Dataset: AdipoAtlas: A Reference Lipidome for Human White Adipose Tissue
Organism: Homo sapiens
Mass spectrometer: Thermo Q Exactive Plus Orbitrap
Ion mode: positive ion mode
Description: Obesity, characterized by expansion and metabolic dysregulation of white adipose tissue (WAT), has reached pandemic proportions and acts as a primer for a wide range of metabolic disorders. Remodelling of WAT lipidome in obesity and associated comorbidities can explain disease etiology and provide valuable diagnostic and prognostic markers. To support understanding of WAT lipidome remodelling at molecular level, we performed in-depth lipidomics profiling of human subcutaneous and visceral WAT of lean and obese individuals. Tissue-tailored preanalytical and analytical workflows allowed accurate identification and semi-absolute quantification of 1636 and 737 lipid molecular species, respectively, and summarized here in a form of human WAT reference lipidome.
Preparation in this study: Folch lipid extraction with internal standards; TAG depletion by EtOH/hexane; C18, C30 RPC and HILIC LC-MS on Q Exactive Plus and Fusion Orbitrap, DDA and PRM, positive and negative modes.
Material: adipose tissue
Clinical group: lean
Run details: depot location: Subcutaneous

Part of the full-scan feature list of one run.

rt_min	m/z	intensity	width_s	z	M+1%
1.14	115.076	6.9e5	14	-	-
1.14	265.141	5.1e5	9	-	-
1.15	269.995	9.6e5	9	-	-
1.16	167.107	2.1e6	15	1	12
1.16	139.075	9.7e5	14	-	-
1.16	172.133	7.7e5	12	-	-
1.16	115.095	7.4e5	9	-	-
1.16	309.167	5.5e5	10	-	-
1.17	183.102	4.0e6	6	-	-
1.17	118.065	2.2e6	99	-	-
1.17	171.102	1.6e6	10	-	-
1.17	141.091	1.5e6	12	-	-
1.17	185.117	1.5e6	25	-	-
1.17	111.081	1.2e6	11	-	-
1.17	225.149	1.1e6	13	-	-
1.17	151.112	8.3e5	21	-	-
1.17	233.078	7.3e5	10	-	-
1.17	214.095	7.2e5	12	-	-
1.17	213.112	6.2e5	14	-	-
1.17	207.138	5.9e5	12	-	-
1.17	241.143	5.2e5	7	-	-
1.18	173.107	3.8e6	10	1	6
1.18	251.185	3.0e6	9	1	12
1.18	393.009	1.8e6	7	1	15
1.18	209.154	1.5e6	13	-	-
1.18	155.107	1.4e6	13	-	-
1.18	197.117	1.2e6	11	-	-
1.18	153.091	1.2e6	14	-	-
1.18	205.083	1.1e6	11	-	-
1.18	169.122	9.4e5	18	-	-
1.18	227.128	9.1e5	6	-	-
1.18	211.144	8.1e5	8	-	-
1.18	218.211	7.8e5	8	-	-
1.18	209.074	7.1e5	8	-	-
1.18	193.122	6.7e5	12	-	-
1.18	244.154	5.6e5	12	-	-
1.18	143.107	5.2e5	13	-	-
1.18	109.065	5.1e5	14	-	-
1.19	123.081	1.7e6	15	-	-
1.19	211.133	1.7e6	8	-	-
1.19	149.071	1.3e6	8	-	-
1.19	181.122	8.0e5	16	-	-
1.19	121.101	7.4e5	23	-	-
1.19	199.133	7.3e5	12	-	-
1.19	125.096	7.0e5	15	-	-
1.19	127.112	6.8e5	11	-	-
1.19	392.014	6.5e5	7	-	-
1.19	179.107	5.8e5	13	-	-
1.19	215.128	5.0e5	13	-	-
1.20	109.102	1.6e6	11	-	-
1.20	149.060	1.2e6	10	-	-
1.20	137.096	9.1e5	14	-	-
1.20	107.086	6.7e5	13	-	-
1.20	209.115	5.6e5	11	-	-
1.21	227.164	2.9e6	10	-	-
1.21	221.074	1.0e6	11	-	-
1.21	391.011	3.5e6	8	-	-
1.21	309.227	7.0e5	11	-	-
1.21	239.164	5.1e5	6	-	-
1.22	179.064	5.1e6	10	-	-
1.22	255.211	1.8e6	9	1	18
1.22	211.097	7.1e5	10	-	-
1.22	251.164	6.1e5	9	-	-
1.22	114.072	5.0e5	8	-	-
1.23	237.149	5.5e5	11	-	-
1.24	141.000	2.9e6	63	-	-
1.24	214.084	8.3e5	11	-	-
1.25	187.065	1.5e6	12	-	-
1.26	200.128	2.3e6	10	1	11
1.26	121.065	1.3e6	10	-	-
1.26	232.154	1.0e6	10	-	-
1.26	238.178	9.0e5	9	-	-
1.26	200.165	7.7e5	12	-	-
1.27	211.054	3.0e6	9	1	11
1.27	198.149	6.6e5	8	-	-
1.27	291.236	2.1e6	10	1	19
1.27	165.102	9.0e5	10	-	-
1.27	213.149	7.9e5	18	-	-
1.27	139.112	7.2e5	25	-	-
1.27	179.027	7.2e5	12	-	-
1.28	216.196	2.0e6	9	1	17
1.28	227.128	1.0e6	23	1	13
1.28	145.122	9.7e5	8	-	-
1.28	225.160	9.1e5	10	-	-
1.29	208.162	4.6e6	8	1	6
1.29	171.149	1.8e6	11	-	-
1.29	326.085	1.4e6	8	1	21
1.29	266.173	1.1e6	10	1	15
1.29	219.174	8.7e5	18	-	-
1.29	214.084	5.9e5	8	-	-
1.30	252.217	5.5e5	8	-	-
1.31	498.804	5.3e5	12	2	57
1.33	226.180	3.9e6	10	1	15
1.33	195.138	6.9e5	26	-	-
1.33	105.954	5.3e5	71	-	-
1.34	244.191	4.1e6	10	1	15
1.35	225.069	3.4e6	10	1	10
1.35	194.067	1.7e6	11	1	9
1.36	278.190	4.3e6	17	1	23
1.36	306.243	6.2e5	15	-	-
